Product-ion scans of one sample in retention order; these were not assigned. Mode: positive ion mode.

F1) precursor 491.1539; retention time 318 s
334.096   100, 149.060   17
335.099   10, 475.106   8
105.033   8, 197.013   5
215.022   5, 371.081   4
179.001   3

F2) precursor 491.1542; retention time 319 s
334.097   100, 149.059   19
335.099   11, 475.107   10
105.033   9, 215.023   6
197.012   6, 371.079   4
179.001   4

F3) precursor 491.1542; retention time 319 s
334.096   100, 149.060   16
335.099   12, 475.106   6
105.033   5, 197.013   5
215.023   4, 179.002   3

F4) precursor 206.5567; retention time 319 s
105.034   100, 197.011   28
204.056   24, 179.000   20
195.047   19, 165.113   17
106.038   13, 160.993   11
148.087   8, 149.101   7
180.047   7, 87.082   4
201.002   4, 149.074   4
83.059   3, 124.927   3
77.038   3, 155.011   3
184.001   3

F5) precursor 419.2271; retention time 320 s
187.023   100, 215.019   93
149.060   85, 271.081   68
141.019   54, 169.011   35
123.008   33, 105.034   31
299.143   30, 159.029   29
124.011   23, 243.080   19
244.091   15, 417.045   9
272.085   9, 225.078   9
197.006   8, 161.138   7
417.269   7, 345.148   7
324.184   6, 215.099   6
262.082   6, 403.092   6
227.174   5, 346.156   5
183.086   5, 187.064   5
285.040   5, 303.720   5
329.203   5, 334.106   5
263.085   5, 251.116   5
188.024   4, 219.079   4

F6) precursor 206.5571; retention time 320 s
105.033   100, 195.050   41
197.014   23, 179.001   18
150.983   14, 204.054   14
165.116   10, 196.054   8
106.037   7, 77.036   6
148.081   6, 160.992   6
117.000   5, 191.223   5
76.990   5, 83.059   5
169.117   5, 133.982   5
196.122   5, 123.043   4
105.121   3, 200.986   3

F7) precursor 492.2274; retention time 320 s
334.096   100, 149.059   21
335.099   10, 475.106   7
105.033   7, 197.012   6
215.023   6, 371.080   4
179.002   3

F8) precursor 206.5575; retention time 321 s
105.033   100, 195.049   29
197.012   29, 165.113   18
204.056   13, 148.090   10
179.007   9, 106.037   9
160.986   6, 133.072   6
95.050   5, 150.981   5
196.027   5, 180.000   4
147.072   4, 196.127   4
166.081   4, 187.115   4
171.990   3

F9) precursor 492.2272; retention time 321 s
334.097   100, 149.059   25
335.100   10, 105.033   8
197.011   8, 475.107   7
179.001   5, 215.023   4
160.991   4, 285.065   4
389.089   4, 371.081   3

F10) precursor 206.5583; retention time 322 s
105.032   100, 195.050   25
197.011   20, 204.052   18
165.113   10, 106.039   10
148.086   8, 179.005   7
204.017   5, 196.052   5
95.050   5, 186.184   4
205.003   4

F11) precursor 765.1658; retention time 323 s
451.047   100, 469.058   92
347.021   27, 452.051   19
470.069   16, 669.321   14
667.333   13, 452.018   13
337.189   12, 373.228   11
374.232   11, 145.102   10
357.158   10, 451.515   10
329.012   9, 469.434   9
227.118   8, 136.933   8
415.056   8, 449.256   8
371.090   7, 348.026   7
351.183   7, 367.025   7
119.090   7, 153.122   7
158.991   7, 285.062   7
446.198   7, 224.982   7
327.060   6, 75.044   6
431.069   6, 454.218   6
744.317   6, 763.427   6

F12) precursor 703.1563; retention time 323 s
407.057   100, 409.053   22
408.058   16, 337.106   16
703.158   13, 389.047   12
197.008   11, 149.061   10
215.023   10, 180.008   6
160.988   6, 410.057   5
285.065   5, 701.387   5
389.230   4, 290.091   4
371.080   4, 425.074   4
233.078   4, 489.912   4
214.998   4, 184.067   4
309.109   4, 267.057   4
288.159   4, 476.104   3
592.268   3, 301.075   3
185.065   3

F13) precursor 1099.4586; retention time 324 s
1099.460   100, 1039.448   15
919.393   7, 979.430   5
859.381   5, 739.347   4
799.364   4, 477.259   4
1096.524   4, 619.287   3
357.219   3, 920.384   3
417.236   3, 207.117   3
243.119   3, 317.171   3
920.423   3, 537.284   3
559.277   3, 166.075   3
1041.441   3, 679.311   2
799.214   2, 1040.458   2
378.131   2, 478.264   2
1097.947   2, 167.086   2
355.239   2, 475.163   2
477.223   2, 597.286   2
980.403   2, 239.142   2
242.285   2, 267.055   2

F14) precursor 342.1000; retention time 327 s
163.075   100, 282.083   84
105.033   76, 340.255   40
164.077   18, 121.029   16
285.064   11, 149.061   10
283.080   10, 340.116   9
160.994   8, 283.033   7
284.104   7, 106.038   6
247.077   6, 340.359   5
309.205   5, 179.177   5
267.055   5, 265.038   5
197.011   4, 305.239   4
215.018   4, 101.020   4
282.213   4, 117.004   4
163.036   4, 180.010   4
193.125   4, 216.025   4
295.158   4, 277.097   3
162.004   3, 290.212   3

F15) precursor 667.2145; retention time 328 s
337.104   100, 338.108   19
373.227   16, 353.098   9
355.215   9, 339.251   6
391.236   5, 233.079   4
339.108   4

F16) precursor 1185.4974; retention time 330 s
1185.495   100, 1125.485   10
1065.449   9, 1006.445   5
1126.483   5, 885.382   4
1066.459   4, 623.317   3
217.116   3, 1005.443   3
585.288   3, 1067.459   3
169.103   3, 195.117   2
384.254   2, 564.298   2
143.078   2, 443.260   2
825.296   2, 825.357   2
701.781   2, 504.286   2
1005.312   2, 1179.466   2
251.132   2, 1182.546   2
179.088   2, 526.591   2
1006.372   2, 332.160   2
645.304   2, 766.331   2
945.412   2, 239.095   2
265.159   2, 271.139   2

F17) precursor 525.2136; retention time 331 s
525.209   100, 305.099   12
261.112   10, 409.127   7
403.168   5, 149.060   4
518.273   3, 163.075   3
249.070   3, 219.179   3
405.176   3, 283.177   3
217.070   3, 120.968   3
311.184   3, 523.232   3
105.031   2, 209.158   2
375.117   2, 507.337   2
315.077   2, 207.802   2
124.054   2, 143.105   2
410.065   2, 263.118   2
432.262   2, 274.007   2
401.152   2, 198.048   2
370.184   2, 493.246   2
129.066   2, 189.016   2
157.085   2, 181.115   2

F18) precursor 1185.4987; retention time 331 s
1185.491   100, 1125.472   11
1065.456   10, 1005.427   9
1066.441   8, 1126.485   8
1006.431   6, 1181.559   6
193.103   5, 504.280   5
1127.456   5, 886.386   5
705.315   4, 425.237   4
623.310   4, 946.417   4
171.115   4, 885.421   4
384.238   4, 945.402   3
887.440   3, 192.089   3
1067.449   3, 885.378   3
234.139   3, 1144.031   3
365.214   3, 645.308   3
825.358   3, 153.076   3
337.223   3, 1065.840   3
169.100   3, 765.337   3
131.054   3, 973.026   3

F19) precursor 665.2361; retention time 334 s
351.119   100, 337.104   49
352.123   22, 338.108   8

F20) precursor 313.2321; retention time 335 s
149.059   100, 313.234   33
105.033   11, 150.062   5

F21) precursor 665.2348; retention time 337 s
351.119   100, 337.103   82
352.123   26, 338.109   17
339.113   3, 663.428   3

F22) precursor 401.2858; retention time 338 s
401.287   100, 399.067   2
399.678   2, 105.036   2
269.094   2, 387.381   2
131.069   2, 160.124   1
307.277   1, 399.315   1
286.109   1, 215.980   1
304.098   1, 189.104   1
397.157   1, 149.052   1
213.122   1, 399.229   1
308.108   1, 343.156   1
343.226   1, 347.271   1
173.127   1, 285.180   1
312.301   1, 163.076   1
159.114   1, 179.003   1
205.087   1, 309.194   1
325.103   1, 373.181   1
329.199   1, 378.046   1
164.085   1, 172.056   1

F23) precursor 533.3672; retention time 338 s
533.366   100, 531.369   11
149.060   7, 531.308   5
201.039   3, 246.268   3
381.245   3, 251.108   3
307.116   3, 139.114   3
358.900   3, 486.123   3
221.117   3, 337.109   3
415.256   3, 147.083   2
489.340   2, 167.070   2
471.714   2, 125.095   2
137.084   2, 421.081   2
154.941   2, 215.073   2
233.075   2, 265.081   2
334.679   2, 385.700   2
437.182   2, 129.073   2
149.136   2, 151.074   2
169.127   2, 268.132   2
321.943   2, 375.043   2

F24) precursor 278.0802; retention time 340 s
278.080   100, 105.033   35
215.022   28, 179.000   12
181.037   10, 221.122   9
218.150   8, 197.008   7
267.056   7, 258.052   7
161.989   7, 194.102   6
125.095   5, 135.109   5
141.021   5, 165.136   5
185.032   5, 230.064   5
182.032   5, 252.865   5
262.191   5, 147.106   4
219.213   4, 276.276   4
107.086   4, 191.132   4
193.162   4, 81.072   4
113.059   4, 128.057   4
216.028   4, 95.084   4
149.054   4, 264.058   4
109.065   4, 256.087   4

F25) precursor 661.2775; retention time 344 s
347.159   100, 337.104   32
345.179   22, 348.161   19
291.099   15, 346.178   6
291.071   4, 292.846   4
89.056   4, 365.135   3
405.221   3, 659.491   3

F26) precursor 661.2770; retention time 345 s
347.160   100, 337.106   60
345.183   23, 348.156   12
351.121   10, 338.109   10
346.180   10, 451.056   7
496.123   7, 365.138   6
291.098   6, 658.312   6
563.087   6, 240.141   5
659.292   5, 321.258   5
102.067   5, 254.002   5
636.748   5, 352.282   5
406.253   5, 341.181   4
453.252   4, 275.130   4
366.139   4, 250.194   4
339.110   4, 351.214   4
393.027   4, 581.102   4
617.194   4, 642.399   4
192.104   4, 425.313   4
156.076   4, 179.068   4

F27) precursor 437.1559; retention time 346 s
437.156   100, 435.241   11
366.722   10, 379.177   9
101.041   9, 153.089   8
215.108   8, 273.218   8
335.193   8, 435.310   8
217.136   8, 385.281   8
229.062   7, 277.168   7
367.204   7, 336.094   7
395.179   7, 396.056   7
133.085   6, 173.135   6
246.064   6, 255.126   6
400.311   6, 109.097   6
187.004   6, 123.013   6
128.032   6, 241.121   6
337.112   6, 171.101   5
154.940   5, 203.050   5
250.150   5, 309.224   5
408.854   5, 105.033   5

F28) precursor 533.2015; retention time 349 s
362.128   100, 503.138   17
163.075   13, 363.130   11
105.033   11, 504.140   4

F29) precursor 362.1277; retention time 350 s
163.075   100, 105.033   23
362.128   19, 164.079   13

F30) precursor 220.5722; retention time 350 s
105.033   100, 215.022   50
197.011   42, 209.064   42
198.014   14, 212.984   14
179.000   14, 166.087   12
168.991   11, 174.093   11
209.033   11, 206.116   10
99.081   10, 164.965   7
160.989   6, 162.990   6
216.020   6, 179.106   5

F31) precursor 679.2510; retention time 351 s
337.105   100, 365.136   57
338.107   16, 366.140   10

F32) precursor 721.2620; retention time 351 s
365.134   100, 379.116   56
163.075   32, 366.137   18
380.114   15, 381.112   6
164.078   6

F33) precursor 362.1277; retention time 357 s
163.075   100, 105.033   24
362.127   14, 164.079   14
301.109   3

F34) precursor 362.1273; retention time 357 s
163.075   100, 105.033   25
164.079   15, 362.129   11
301.110   3

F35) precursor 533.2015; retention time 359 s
362.128   100, 163.075   16
363.131   12, 503.138   11
105.034   9, 399.113   7
504.141   4, 197.011   3
215.022   3, 301.109   3
149.060   3

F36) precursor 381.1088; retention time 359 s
381.107   100, 186.009   13
237.047   11, 114.061   11
199.149   10, 167.113   10
181.122   9, 145.098   8
152.973   8, 203.122   8
220.179   7, 379.147   7
272.013   7, 251.162   6
164.075   6, 235.062   6
287.236   6, 345.229   6
322.231   6, 121.067   5
214.007   5

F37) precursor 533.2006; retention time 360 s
362.128   100, 163.075   14
363.131   12, 503.137   11
105.033   7, 399.112   6
504.141   4, 301.110   4
197.012   3

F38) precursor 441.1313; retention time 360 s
163.075   100, 101.071   17
164.078   15, 105.034   11
343.155   7

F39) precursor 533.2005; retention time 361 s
362.128   100, 363.131   12
163.075   11, 503.139   10
105.033   7, 399.111   6
521.149   4, 301.108   3

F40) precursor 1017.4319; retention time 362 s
675.287   100, 676.290   35
1014.107   15, 677.293   13
1017.438   10, 375.040   10
365.137   9, 1014.606   7
497.079   6, 553.250   6
1013.606   5, 294.978   4
693.300   4, 163.074   4
1015.117   4, 498.085   4

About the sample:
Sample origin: Homo sapiens
Mass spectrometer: maXis
Material: feces
Dataset: Danone fermentation study
MassIVE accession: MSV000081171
